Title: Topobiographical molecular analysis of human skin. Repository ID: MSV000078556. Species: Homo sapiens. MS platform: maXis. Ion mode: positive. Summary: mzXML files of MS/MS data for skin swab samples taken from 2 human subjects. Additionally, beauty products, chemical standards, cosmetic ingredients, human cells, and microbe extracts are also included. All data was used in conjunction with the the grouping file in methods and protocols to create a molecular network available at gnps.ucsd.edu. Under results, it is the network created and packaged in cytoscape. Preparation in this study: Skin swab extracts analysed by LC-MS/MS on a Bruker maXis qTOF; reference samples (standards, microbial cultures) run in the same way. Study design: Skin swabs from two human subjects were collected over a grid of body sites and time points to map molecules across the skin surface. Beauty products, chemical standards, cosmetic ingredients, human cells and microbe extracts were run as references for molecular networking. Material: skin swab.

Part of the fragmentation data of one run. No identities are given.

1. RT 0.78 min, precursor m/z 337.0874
153.0761	899
181.0317	999
195.0463	899
195.9859	766
206.0968	666
255.0426	733
272.0301	633
272.0629	666
295.0720	733
317.1179	766

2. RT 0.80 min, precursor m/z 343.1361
91.0529	51
105.0315	556
106.0346	46
119.0348	56
149.0589	59
157.0770	49
163.0735	999
164.0761	246
165.0087	49
184.1383	51
197.0729	56
209.0816	61
237.0605	61
263.9877	69
304.9097	59
307.0869	79
328.0766	49
331.2025	56
341.1393	67

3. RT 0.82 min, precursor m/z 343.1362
91.0510	50
105.0320	275
130.9772	43
141.0855	47
163.0730	999
164.0768	176
207.9849	43
211.0873	47
283.0358	47
305.0348	43
323.2368	56
326.9613	45
327.2022	54
334.9691	50
340.9412	50
341.0807	52

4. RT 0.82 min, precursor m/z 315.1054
105.0309	276
106.0371	34
107.0330	53
109.1039	50
149.0578	999
150.0610	188
151.0658	56
151.1415	61
155.0355	64
159.8827	50
177.0879	360
191.0053	53
210.0833	53
225.0705	103
246.0552	61
272.1122	58
276.0884	56
313.1228	53
313.1687	50

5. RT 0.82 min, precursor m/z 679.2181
230.1145	48
230.9265	46
243.9919	51
253.1380	46
254.8935	46
337.1021	581
338.1082	92
339.1090	109
363.0731	46
365.1339	999
365.8479	31
366.1363	220
367.1379	106
418.6972	58
567.0272	48

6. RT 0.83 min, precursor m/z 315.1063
100.9273	44
105.0323	204
105.0634	37
106.0361	23
123.0375	37
147.0438	42
149.0578	999
150.0611	141
156.0397	33
157.0840	33
177.0886	236
178.0907	63
178.9922	35
183.9765	42
197.0087	47
263.0518	44
273.1429	40
279.1990	33
281.0992	38
293.0911	37
313.1566	127

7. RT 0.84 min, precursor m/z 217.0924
105.0309	999
110.1009	538
119.0859	666
139.1111	487
151.0389	538
156.9574	512
165.0880	538
176.9764	615
197.0087	615
197.1176	589
201.0054	538

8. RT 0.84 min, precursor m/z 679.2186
105.0329	40
228.0112	38
259.0334	36
272.9688	40
309.9365	38
319.1605	38
337.1049	597
337.1980	38
338.1016	78
339.0981	76
365.1343	999
365.1900	48
366.1358	196
367.1067	31
367.1415	97
385.9869	50
411.0597	44
413.2595	38
458.1431	53
475.5096	40
512.0933	38
536.9898	40

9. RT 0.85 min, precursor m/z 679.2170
200.1268	21
233.0340	26
261.1077	26
315.0923	24
317.1390	23
337.1020	633
337.1972	25
338.1054	147
364.2596	21
365.1336	999
366.1366	269
366.4029	25
367.1443	39
368.1456	14
432.0064	22
434.0501	34
437.8651	24
457.0499	25
462.9514	23
464.2270	21
467.0585	25
498.9067	21
509.2401	25
520.9855	25
528.5870	23
536.1606	22
619.9777	22
651.5421	22

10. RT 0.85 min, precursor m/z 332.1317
105.0321	262
106.0348	50
143.0785	33
149.0582	999
150.0613	276
151.0901	28
153.0539	27
194.0507	27
218.1148	35
227.0245	31
246.0488	33
265.9910	32
300.0928	33

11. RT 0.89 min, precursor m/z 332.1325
105.0318	290
106.0327	24
129.9688	30
142.1525	28
149.0581	999
150.0615	109
151.0626	49
177.1245	32
197.0757	28
213.0589	38
228.0291	34
248.8667	28
253.9293	25
277.1364	26
286.1179	25
313.2739	29
317.1532	28

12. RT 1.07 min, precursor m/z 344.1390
105.0314	399
106.0327	51
162.9821	37
163.0050	39
163.0738	999
164.0763	165
165.0762	45
197.0506	41
210.0746	37
227.0455	37
259.0461	39
260.0454	39
279.0894	55
302.9272	45
327.0762	39
328.0802	51
329.1289	41

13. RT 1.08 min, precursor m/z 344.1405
104.9676	36
105.0094	33
105.0313	305
106.0364	95
112.9880	31
123.0484	34
155.1048	39
161.1370	31
163.0736	999
164.0753	216
165.0777	33
169.0479	33
234.0792	33
237.0605	33
271.1945	30
283.0257	30
341.2690	34

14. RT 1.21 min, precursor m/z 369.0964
98.9695	241
125.0947	218
157.0820	218
166.1703	230
207.0621	264
213.1083	218
224.9861	241
233.0779	184
257.0277	264
280.0900	218
284.0803	264
299.9793	230
304.9480	276
313.1544	218
326.1744	321
349.1506	218
350.2102	241
350.9994	276
357.1272	253
366.1409	999
367.1343	689
367.2064	230

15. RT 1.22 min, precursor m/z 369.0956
125.0947	193
147.1089	174
157.0838	220
196.9669	183
199.0231	174
202.1090	193
206.0540	183
207.0055	229
211.0613	202
229.0932	193
233.0691	183
234.0715	147
235.0750	220
237.1279	174
268.9695	174
296.0085	174
297.1760	183
308.0318	193
309.2089	211
324.9010	202
336.7069	229
338.0983	193
358.1085	174
365.2128	183
366.1400	999
367.1396	770

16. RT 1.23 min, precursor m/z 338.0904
157.0820	884
169.0117	768
201.0110	806
205.0791	845
211.0208	884
212.0300	999
252.0289	845
272.0760	845
272.9261	730
275.0751	730
279.1459	806
295.0788	768
301.0685	730
308.9013	845
336.0251	806
336.2146	845

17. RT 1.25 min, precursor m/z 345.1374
105.0309	649
106.0334	79
109.0603	44
137.0599	60
157.0870	44
163.0725	999
163.1050	49
164.0759	174
165.0829	53
227.0875	44
278.9433	53
283.0726	44
283.1730	60
296.9019	44
297.8413	49
313.1509	46
322.8544	53
327.0706	37
328.0803	60
343.1751	46

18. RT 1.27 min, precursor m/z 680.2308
174.0685	35
193.8929	35
243.1045	33
270.2688	37
301.0408	32
337.1012	661
338.1046	92
339.1118	48
363.1412	37
365.1334	999
366.1359	204
367.1373	37
369.1120	63
370.1154	32
397.0527	37
406.1526	33
416.0894	37
454.9273	37
469.0114	37
488.9959	48
504.9959	35

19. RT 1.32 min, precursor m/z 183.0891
87.0884	263
97.0270	263
97.0642	315
97.9679	868
105.0370	276
113.9602	381
115.9734	289
119.0826	355
122.0691	276
123.0387	289
125.0258	315
139.0807	289
141.0549	250
141.9568	513
143.9909	289
149.0590	329
159.9667	605
162.0040	263
165.0858	999
167.1030	342
175.0589	263
181.0782	315
181.1560	315

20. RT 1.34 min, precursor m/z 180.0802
97.9713	244
98.0638	266
121.0607	233
123.1169	222
125.0858	211
127.0704	266
129.0277	300
141.9555	244
143.0524	289
143.1042	999
144.0624	255
147.0270	233
149.0274	222
157.9754	211
158.9640	211
159.0793	233
159.9656	289
162.0748	266
169.0635	311
170.0161	233
171.0821	222
171.1002	400
172.0859	322
178.0545	222

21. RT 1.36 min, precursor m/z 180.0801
91.0273	295
91.0567	282
97.9647	461
108.0846	359
131.9721	231
135.0794	333
139.9610	295
141.9580	269
143.1030	999
147.0438	269
155.0652	256
162.0874	423
163.1293	282
168.0826	243
171.0822	410
178.0413	295
178.0871	243

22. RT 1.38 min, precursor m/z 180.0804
91.0529	200
97.9667	185
98.9618	133
105.0329	170
106.0336	170
107.0453	141
109.0001	207
110.9788	155
113.9580	141
123.0066	155
125.0969	244
127.0046	252
129.0638	163
141.9563	178
143.1058	999
144.1053	170
148.0364	178
149.9827	148
155.0157	148
159.9677	244
162.0824	148
165.1084	141
169.0867	244
171.0312	170
171.0823	555
171.9711	148
172.0807	163
178.0916	141

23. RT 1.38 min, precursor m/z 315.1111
103.0758	49
105.0319	477
106.0354	41
108.0866	43
109.0977	45
149.0581	999
149.0905	52
150.0620	178
151.0682	73
152.0671	47
157.0784	47
163.0380	41
177.0891	101
178.0925	34
183.1065	41
219.0659	43
227.2014	43
237.0820	47
243.8770	45
263.1970	41
313.1585	84

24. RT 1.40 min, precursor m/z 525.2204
105.0328	68
125.0947	64
187.0173	48
227.0784	44
231.0111	46
253.0557	48
337.0996	121
342.0616	44
347.1133	53
357.0783	48
359.0609	48
365.0304	44
365.1320	999
366.1371	307
367.1357	79
379.0305	42
390.0912	55
468.9985	46
470.0798	42

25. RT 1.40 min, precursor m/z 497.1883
105.0349	51
131.9848	53
151.0364	65
237.0054	58
250.1072	51
260.9857	51
262.1078	46
274.8772	46
279.9104	46
335.9667	49
336.8346	46
337.1015	999
337.2032	51
338.1053	225
339.1062	119
355.1911	56
365.1311	63
415.2625	51
438.0525	46

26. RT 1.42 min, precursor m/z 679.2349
94.0191	25
143.1022	25
163.0709	24
207.0883	25
216.9038	29
293.3259	25
332.7928	24
337.1023	569
337.2981	25
338.1050	80
339.1089	102
341.2384	24
365.1327	999
366.1351	284
367.1429	39
380.9450	25
397.1200	25
418.9737	37
445.9564	30
483.3408	24
505.1343	24
515.1119	27
537.3536	24
547.2523	25
591.5496	24
593.4273	25
679.2344	21

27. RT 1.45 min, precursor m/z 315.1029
105.0310	417
106.0337	160
112.0454	52
147.0053	47
149.0578	999
150.0600	113
153.0565	76
155.0058	54
157.0786	54
177.0887	212
177.1351	64
183.0931	49
185.0730	49
205.0877	47
215.0574	54
216.0293	59
245.2264	49
253.1127	62
283.0091	49
284.9322	59
295.0944	44
313.1588	101

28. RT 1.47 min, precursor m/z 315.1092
95.0824	26
105.0306	282
106.0342	45
123.0464	31
149.0577	999
150.0603	153
150.0874	29
151.0623	40
155.1097	33
163.0710	34
177.0610	27
177.0888	122
178.0937	26
183.1011	31
235.0049	26
251.2089	30
256.1106	38
257.0596	29
269.0282	37
276.0355	29
277.1100	27
277.1729	29
299.0503	27
313.1602	85

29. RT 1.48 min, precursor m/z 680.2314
94.0750	43
232.1971	43
239.1251	51
241.0474	43
245.1049	41
263.0131	41
276.0124	45
337.1037	603
338.1044	245
365.1318	999
366.1367	215
367.1335	72
374.9041	39
380.9800	39
406.7459	39
420.2037	41
552.9553	51
635.0684	55

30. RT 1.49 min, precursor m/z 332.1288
105.0323	244
106.0365	40
115.0813	57
149.0579	999
150.0605	257
151.0571	40
177.0901	37
209.0499	35
253.1347	39
254.0022	40
254.1733	48
291.9417	44
303.0828	40
317.1779	42
